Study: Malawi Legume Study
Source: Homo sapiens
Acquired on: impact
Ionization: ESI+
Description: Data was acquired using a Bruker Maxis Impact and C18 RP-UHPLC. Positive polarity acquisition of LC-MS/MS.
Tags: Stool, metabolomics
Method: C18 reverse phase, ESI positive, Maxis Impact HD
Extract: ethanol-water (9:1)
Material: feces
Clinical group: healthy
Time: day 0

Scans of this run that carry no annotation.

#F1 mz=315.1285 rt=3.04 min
mz,intensity
105.034,119
149.059,999
150.063,120

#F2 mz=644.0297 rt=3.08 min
mz,intensity
149.058,453
174.087,201
178.120,180
187.137,223
210.121,216
215.023,187
245.063,309
287.114,201
294.941,208
318.909,194
330.161,187
331.084,208
334.099,309
337.104,345
358.037,345
372.882,201
376.180,287
414.340,230
415.270,180
430.426,194
442.172,194
443.401,187
457.527,251
460.307,244
469.679,230
471.099,201
475.428,230
499.117,201
511.041,287
528.586,187
602.031,582
617.958,230
628.386,273
640.997,999
641.186,230
642.325,237

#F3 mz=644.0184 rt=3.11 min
mz,intensity
81.070,49
106.907,66
149.059,284
150.063,62
172.941,57
174.979,59
177.051,64
204.091,72
210.922,64
214.003,64
224.908,53
232.992,55
239.086,45
244.914,53
285.070,57
290.933,59
296.158,47
327.213,49
334.089,85
389.047,53
390.091,47
404.830,45
417.015,66
444.771,47
468.058,49
477.041,45
486.746,76
486.971,47
497.133,76
508.175,51
509.569,81
602.021,182
622.055,59
640.998,59
642.032,83
644.014,999

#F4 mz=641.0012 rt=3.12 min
mz,intensity
160.979,256
209.141,205
245.114,265
256.161,205
274.942,282
278.984,222
281.912,205
304.985,205
331.079,359
334.094,205
337.106,521
361.143,230
365.124,239
417.095,273
450.203,222
480.715,265
487.665,213
488.050,248
493.518,239
497.991,230
505.991,239
510.294,213
517.050,205
539.050,256
570.540,265
582.028,265
601.992,239
602.031,401
603.026,290
603.999,213
604.862,282
606.239,213
629.261,265
638.279,282
639.415,239
641.003,999

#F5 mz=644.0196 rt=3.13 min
mz,intensity
139.119,61
149.058,78
151.064,78
222.081,78
242.183,83
248.000,151
275.048,78
280.085,59
292.325,61
315.116,105
337.109,127
344.023,78
365.130,64
384.017,83
395.940,68
457.182,61
460.034,66
461.119,154
477.987,85
479.089,68
518.758,73
541.987,83
543.002,73
562.500,66
570.099,117
573.101,90
582.002,105
582.114,73
595.675,68
602.028,259
636.374,66
639.210,71
641.010,396
641.503,132
642.018,76
644.013,999

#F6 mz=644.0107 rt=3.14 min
mz,intensity
129.105,40
149.057,107
168.970,31
180.098,30
187.111,32
197.129,30
280.161,33
282.077,35
286.867,40
304.925,30
315.120,39
327.064,31
334.101,86
335.095,36
337.107,45
360.202,39
365.137,30
371.962,52
377.955,30
396.170,30
410.184,32
427.008,33
479.014,31
493.790,39
496.899,32
518.020,33
540.897,36
582.021,35
610.286,32
617.732,34
629.766,35
638.475,32
641.006,181
641.509,60
642.337,48
644.014,999

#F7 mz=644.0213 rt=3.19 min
mz,intensity
123.043,146
149.034,240
149.058,999
166.995,134
179.002,199
215.143,146
216.928,181
218.044,158
232.006,134
246.914,146
249.968,152
253.932,169
271.066,158
278.153,181
313.078,263
315.117,461
323.029,210
328.048,222
330.086,251
337.103,327
338.113,199
365.140,152
372.091,140
379.204,158
469.166,245
517.969,146
522.007,199
534.070,140
564.255,199
585.517,152
603.019,216
610.573,158
622.053,187
639.070,204
640.406,199
641.001,648

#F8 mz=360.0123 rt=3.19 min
mz,intensity
105.029,205
125.032,58
140.075,47
149.062,187
163.075,999
164.080,145
208.038,53
228.125,42
233.133,51
261.031,45
296.044,47
300.183,42
313.001,45
333.676,56
337.208,40
342.969,51
346.116,45
347.097,78

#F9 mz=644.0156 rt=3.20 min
mz,intensity
149.058,162
186.953,49
197.016,41
210.977,75
211.147,72
244.923,74
272.944,52
274.232,63
275.963,52
285.059,43
306.976,47
316.197,49
332.133,43
337.100,49
384.767,54
401.107,41
407.030,47
407.061,47
408.071,43
411.172,49
459.910,41
471.023,61
478.811,54
497.962,43
530.510,74
536.760,49
547.993,41
558.081,66
572.022,45
582.005,52
636.971,47
640.414,63
640.990,119
641.470,74
641.512,56
644.010,999

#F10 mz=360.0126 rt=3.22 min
mz,intensity
81.071,41
105.033,191
106.041,43
149.021,46
149.056,89
163.045,44
163.075,999
166.021,47
167.084,41
223.002,49
238.108,80
290.039,60
291.170,43
295.114,52
308.072,77
314.118,52
337.201,44
350.966,41
355.952,52

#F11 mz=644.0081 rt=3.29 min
mz,intensity
124.032,81
149.060,72
159.110,68
170.058,52
189.116,56
192.895,52
239.937,56
268.082,59
271.025,56
280.143,61
315.123,120
321.154,61
334.099,72
337.100,122
350.960,59
374.952,74
378.288,61
379.900,52
410.055,52
433.435,72
463.095,70
488.000,68
489.778,52
523.004,54
584.950,50
585.038,50
602.030,138
603.034,56
612.914,56
622.044,72
640.879,61
641.025,108
641.180,59
642.011,50
642.506,65
644.013,999

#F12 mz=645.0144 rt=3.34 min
mz,intensity
98.063,150
134.040,199
149.060,590
181.867,150
187.074,162
229.137,150
234.153,150
248.099,169
256.930,150
258.029,211
279.003,217
281.970,181
290.922,193
296.038,223
302.116,156
332.151,199
337.006,186
337.108,999
360.294,169
361.142,211
365.132,211
407.072,174
447.208,144
452.321,144
466.935,181
490.672,156
539.606,193
563.174,193
569.279,144
588.046,156
596.107,271
602.039,349
603.009,193
621.999,150
641.506,174
645.011,638

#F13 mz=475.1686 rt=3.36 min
mz,intensity
98.986,75
151.029,63
179.067,60
184.932,81
197.017,60
198.107,66
199.091,60
210.043,50
211.058,75
226.033,69
241.088,63
241.137,100
248.923,91
255.118,69
267.110,72
271.149,100
274.156,63
288.997,53
294.090,72
299.137,999
300.141,254
306.218,72
314.020,78
390.063,53
411.179,56
413.978,60
423.259,56
424.895,85
425.182,72
430.035,78
439.086,78
454.268,66
457.194,53
460.310,91
473.571,85
475.172,323

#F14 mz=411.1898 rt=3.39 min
mz,intensity
100.114,61
119.051,67
123.047,72
135.002,67
138.025,104
145.028,405
147.044,155
165.126,69
177.056,999
187.108,115
187.144,67
192.074,72
197.152,64
202.035,91
210.922,69
235.148,312
237.001,67
256.999,83
265.078,77
265.155,336
266.167,69
269.159,85
269.993,69
291.140,69
299.101,101
342.245,88
360.003,93
365.987,72
367.009,69
367.161,64
381.129,64
393.178,85
398.004,96
402.001,104
406.006,72
411.185,834

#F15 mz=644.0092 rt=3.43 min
mz,intensity
147.120,42
149.059,147
177.000,40
205.006,68
213.155,48
287.045,48
292.102,40
299.137,37
303.028,56
316.082,39
332.150,49
334.102,137
337.103,32
342.997,41
349.118,32
360.032,36
397.034,39
461.877,42
472.147,39
481.020,42
487.560,37
498.994,39
511.544,37
513.981,32
524.239,46
561.996,54
602.019,84
614.479,39
629.731,37
635.955,40
639.934,40
640.344,35
641.007,211
641.491,56
642.349,53
644.009,999

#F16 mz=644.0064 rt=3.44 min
mz,intensity
149.019,48
150.064,58
166.061,34
215.015,31
252.160,40
253.087,31
282.092,53
315.131,58
334.095,37
337.109,115
365.140,70
372.884,32
391.973,31
392.872,39
417.097,33
427.348,37
439.982,33
463.151,46
483.525,37
517.203,31
538.008,44
545.812,31
550.205,31
558.979,40
561.994,39
585.945,37
602.024,68
603.031,86
625.133,46
641.009,225
641.354,54
641.514,86
642.016,38
642.050,42
642.346,45
644.007,999

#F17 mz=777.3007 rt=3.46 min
mz,intensity
185.114,41
202.962,46
241.930,51
337.140,41
377.869,41
388.950,44
407.497,47
463.138,123
463.185,999
464.147,55
464.187,355
485.080,56
539.992,58
612.098,44
702.677,41

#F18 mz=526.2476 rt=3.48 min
mz,intensity
121.103,166
126.950,83
129.067,83
142.072,121
157.095,118
179.025,112
185.128,138
197.117,109
198.979,75
211.072,135
221.902,109
227.138,72
245.078,89
263.132,100
265.021,86
292.221,100
301.214,146
316.193,98
319.186,106
335.234,408
336.239,80
337.102,95
342.680,92
352.109,100
356.652,80
366.136,83
410.266,999
411.275,250
412.275,106
430.289,100
433.209,112
467.955,75
503.154,98
506.597,109
508.240,201
524.332,83

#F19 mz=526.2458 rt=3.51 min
mz,intensity
136.009,117
142.077,90
157.101,168
158.083,184
168.100,97
189.136,114
197.135,144
206.919,104
211.150,87
213.161,97
223.157,137
227.140,134
231.136,97
248.150,97
261.169,101
274.961,101
278.005,94
303.112,84
312.046,94
335.156,90
335.233,241
336.239,134
336.886,114
337.101,248
359.901,97
373.153,107
395.099,117
410.266,999
411.273,271
412.249,101
412.291,174
433.203,80
490.212,117
506.214,121
515.573,80
524.279,84

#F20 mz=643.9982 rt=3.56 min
mz,intensity
105.036,215
125.093,277
127.085,200
145.007,223
147.048,192
162.052,200
169.133,238
177.051,207
191.997,192
195.097,192
199.080,207
200.961,192
231.902,223
237.003,200
243.148,292
253.181,246
295.072,215
300.043,246
315.128,200
333.165,469
334.101,223
339.058,192
355.987,223
414.175,207
422.893,207
425.018,261
455.976,215
459.028,231
602.021,999
604.243,200
618.874,207
638.981,215
640.988,476
641.291,223
641.365,546
641.510,269

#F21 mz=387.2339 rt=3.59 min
mz,intensity
99.079,93
113.884,123
123.080,73
137.067,106
149.006,73
151.006,80
154.941,66
170.975,96
187.070,76
215.019,106
224.933,73
249.914,56
269.051,73
285.061,110
291.069,53
302.144,53
310.231,76
336.096,80
340.075,73
340.250,56
344.081,76
346.991,83
363.175,56
376.996,80
385.205,53
385.300,103
385.329,83
387.235,999

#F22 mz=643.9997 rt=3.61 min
mz,intensity
89.063,105
129.104,102
149.059,210
198.089,79
203.994,92
205.023,88
212.916,121
212.963,82
221.976,115
240.288,92
241.131,92
281.064,82
292.109,115
312.949,92
315.121,98
339.006,85
368.056,95
391.230,115
415.316,88
423.034,131
466.164,102
481.031,124
492.869,95
518.603,85
519.896,111
538.036,105
541.271,85
552.725,105
586.094,98
602.030,377
633.769,88
641.015,226
641.249,131
641.360,105
641.505,85
644.007,999

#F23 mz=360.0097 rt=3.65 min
mz,intensity
75.042,59
104.993,72
105.032,321
120.081,81
127.018,72
147.011,62
149.061,115
154.118,78
159.867,69
163.073,999
164.076,309
183.084,115
183.953,50
204.056,72
216.110,62
217.072,50
230.918,78
231.072,84
231.091,94
231.133,69
239.046,50
243.935,53
256.969,106
259.060,72
263.127,59
270.103,78
276.983,72
277.172,91
287.009,75
298.132,53
318.162,81
331.957,53
332.126,87
358.198,72
360.008,56

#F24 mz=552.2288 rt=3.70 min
mz,intensity
87.055,81
124.997,100
147.101,100
149.053,91
160.996,78
188.104,81
197.012,128
201.127,94
215.025,78
218.984,91
231.094,84
311.029,91
334.940,87
337.110,190
338.107,94
338.322,109
371.094,75
379.302,78
396.475,78
396.656,78
399.095,84
409.045,84
416.106,97
448.080,100
478.169,112
487.543,84
494.707,109
500.221,81
505.567,91
506.684,91
511.988,100
517.535,87
524.277,78
533.953,81
534.213,87
552.231,999

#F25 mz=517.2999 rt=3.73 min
mz,intensity
126.023,186
133.101,48
157.101,45
159.117,76
183.115,48
199.147,59
208.064,77
209.134,82
213.162,64
227.143,94
227.179,44
229.159,45
319.242,119
337.252,275
338.254,46
462.267,999
463.271,304
464.267,100
480.278,259
481.280,125
482.277,42
498.287,104

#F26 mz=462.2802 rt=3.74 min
mz,intensity
126.025,116
135.085,84
144.038,69
145.102,75
147.047,69
161.101,88
162.025,107
167.082,144
171.122,94
175.114,81
181.096,69
185.888,75
186.138,90
195.119,75
199.144,111
209.131,999
213.163,81
225.123,137
227.147,88
229.158,99
250.135,73
263.189,92
268.179,111
315.217,120
333.220,210
334.217,114
337.254,171
351.228,467
354.190,73
369.257,73
408.249,88
426.267,662
427.270,156
428.286,92
444.273,268
445.287,154

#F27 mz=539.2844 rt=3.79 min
mz,intensity
148.003,999
150.000,42
225.179,41
268.075,42
319.249,58
337.116,45
337.250,42
359.242,128
377.245,80
395.257,313
396.255,64
413.266,518
414.266,232
451.002,45
455.111,46
481.754,60
484.247,451
485.257,204
495.099,46
500.202,42
502.260,469
503.264,68
504.255,98
520.205,80
520.271,707
521.278,45
522.264,47
539.282,591

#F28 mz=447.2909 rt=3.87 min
mz,intensity
127.117,56
130.086,31
147.080,36
155.103,36
169.104,52
187.142,46
196.980,39
213.963,37
225.163,43
226.162,33
227.130,40
231.167,41
251.148,44
253.201,60
269.167,46
279.172,36
289.940,33
295.242,46
305.084,41
319.229,47
325.261,33
332.924,44
335.237,53
371.263,39
389.061,39
407.060,73
409.053,33
410.275,49
412.247,37
412.287,195
417.676,60
428.280,62
429.276,43
430.301,70
445.229,53
447.294,999

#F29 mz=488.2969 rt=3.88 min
mz,intensity
80.057,83
87.046,48
89.060,298
102.068,54
105.068,50
133.083,280
147.045,56
159.086,50
175.098,62
177.112,171
178.135,68
185.956,48
186.073,50
188.102,50
195.766,81
197.008,85
198.938,75
211.966,97
221.139,115
227.176,62
232.133,79
232.925,56
249.046,54
254.138,58
276.143,52
285.063,105
329.994,52
334.947,58
355.296,58
399.076,95
413.158,60
415.910,48
428.050,52
456.159,56
485.304,62
486.288,999

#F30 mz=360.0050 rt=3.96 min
mz,intensity
96.044,49
99.044,42
105.032,138
135.114,44
143.090,70
149.062,60
151.110,49
163.027,57
163.077,999
169.086,57
188.073,75
217.066,83
218.876,49
247.922,65
271.894,52
283.189,52
292.026,49
313.943,49
334.660,65
350.006,70
358.238,70
358.266,67
358.295,52

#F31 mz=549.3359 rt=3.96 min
mz,intensity
80.055,119
89.059,477
99.983,86
102.066,268
116.086,119
117.088,98
124.083,86
131.071,128
133.085,325
144.080,92
146.094,173
148.820,89
166.094,98
177.111,182
188.105,125
199.126,352
201.114,89
210.116,149
217.748,104
221.141,110
233.069,170
235.815,128
254.140,95
279.959,101
301.838,86
327.169,119
337.104,999
338.108,268
375.202,152
394.743,86
414.312,107
454.291,128
517.319,95
518.627,95
526.309,95
545.783,95

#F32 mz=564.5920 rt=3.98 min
mz,intensity
80.055,392
89.061,999
90.062,105
102.065,155
107.072,145
113.062,145
123.073,95
124.079,486
133.087,662
146.093,242
152.062,87
155.098,223
161.047,89
166.086,205
177.110,486
202.888,92
206.092,100
210.118,92
221.135,260
232.125,166
233.784,95
235.812,82
243.151,247
245.940,89
265.163,129
302.104,105
309.177,110
327.221,89
353.157,84
357.073,137
359.224,92
399.089,110
400.146,95
437.233,95
480.998,97
488.541,82

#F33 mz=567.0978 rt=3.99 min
mz,intensity
80.053,110
89.060,831
99.987,179
102.067,275
124.082,436
125.002,110
127.010,110
133.087,999
134.092,161
146.077,117
146.096,412
155.099,316
164.112,155
166.090,515
176.978,103
177.086,127
177.113,958
186.124,106
197.151,110
199.127,402
206.134,110
212.133,110
221.132,556
225.118,130
232.122,175
237.142,110
243.152,151
244.828,161
337.106,130
360.652,106
372.246,134
398.230,120
413.230,141
431.315,124
519.007,134
521.970,148

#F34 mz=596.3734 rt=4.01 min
mz,intensity
87.042,222
89.058,475
102.066,225
103.068,103
124.079,222
131.069,139
133.085,999
138.055,186
142.938,111
144.075,183
146.096,111
153.079,105
155.101,114
166.091,128
177.110,819
188.104,361
190.043,105
199.127,161
200.129,189
204.087,427
210.115,214
219.126,144
221.134,208
222.094,297
234.128,100
243.144,100
254.142,247
265.172,119
276.153,214
298.812,114
302.178,100
305.822,97
337.104,111
441.238,122
541.285,117
575.120,119

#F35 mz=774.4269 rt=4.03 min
mz,intensity
91.038,43
111.074,43
161.097,43
175.109,43
175.155,43
177.110,59
201.165,59
203.179,58
215.184,81
238.148,77
306.201,62
321.249,100
339.273,153
340.277,47
353.164,54
355.111,52
391.050,43
412.259,46
414.300,999
415.296,135
416.306,74
424.185,47
432.310,597
433.316,401
436.955,42
450.268,90
450.320,555
451.287,55
451.323,136
575.107,43
583.770,48
597.263,46
632.040,44
706.525,52
713.926,43
774.433,106

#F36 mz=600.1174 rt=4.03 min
mz,intensity
87.042,153
89.059,999
99.070,89
102.068,153
111.075,82
124.083,243
133.087,907
133.174,87
144.072,95
146.093,138
155.100,164
159.102,84
166.087,79
168.118,107
177.107,263
178.116,107
186.116,95
188.100,140
199.122,194
205.145,95
210.120,102
221.137,115
232.131,164
243.148,207
250.805,82
255.155,105
270.849,89
276.158,140
299.140,107
301.215,82
324.203,115
398.261,82
493.257,84
540.114,82
567.130,110
595.089,84

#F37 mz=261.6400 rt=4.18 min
mz,intensity
78.983,500
81.071,517
88.960,392
99.082,464
108.085,481
131.981,642
137.079,446
160.003,571
160.041,553
161.110,696
179.023,410
195.111,500
201.079,392
211.145,446
216.024,446
217.093,481
219.059,357
227.180,999
244.119,392
251.119,410
253.066,446
253.133,945

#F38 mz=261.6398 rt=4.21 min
mz,intensity
77.044,449
81.071,449
83.080,489
107.088,612
109.068,449
117.064,510
159.125,999
161.008,367
178.039,530
186.106,571
199.073,571
203.100,510
207.047,510
212.086,489
225.074,551
231.077,551
232.887,734
236.089,326
239.948,408
253.134,449
260.125,612

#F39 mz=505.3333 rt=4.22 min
mz,intensity
80.056,16
89.058,48
124.082,14
131.073,14
133.084,62
146.080,14
155.095,13
160.021,17
166.091,13
177.110,13
191.141,13
221.132,15
241.052,13
302.160,19
325.993,14
339.254,13
353.240,18
372.147,18
377.199,19
422.240,26
424.255,27
441.780,15
442.269,47
449.212,14
450.230,13
458.260,23
459.255,15
466.281,22
466.766,13
468.245,16
474.256,13
486.254,42
487.249,29
488.260,17
495.020,15
505.334,999

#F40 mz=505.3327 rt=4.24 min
mz,intensity
80.055,31
89.061,22
102.061,12
124.078,18
133.089,12
143.067,12
146.096,11
166.092,16
177.113,40
207.051,14
234.187,14
243.155,13
251.084,14
255.796,11
282.953,13
284.133,10
304.151,12
336.266,11
337.112,12
339.417,11
343.372,12
345.875,11
389.274,16
433.119,10
436.652,12
449.224,12
467.263,15
468.234,12
474.073,12
474.241,14
477.749,18
486.252,20
492.398,15
496.109,15
501.375,11
505.333,999
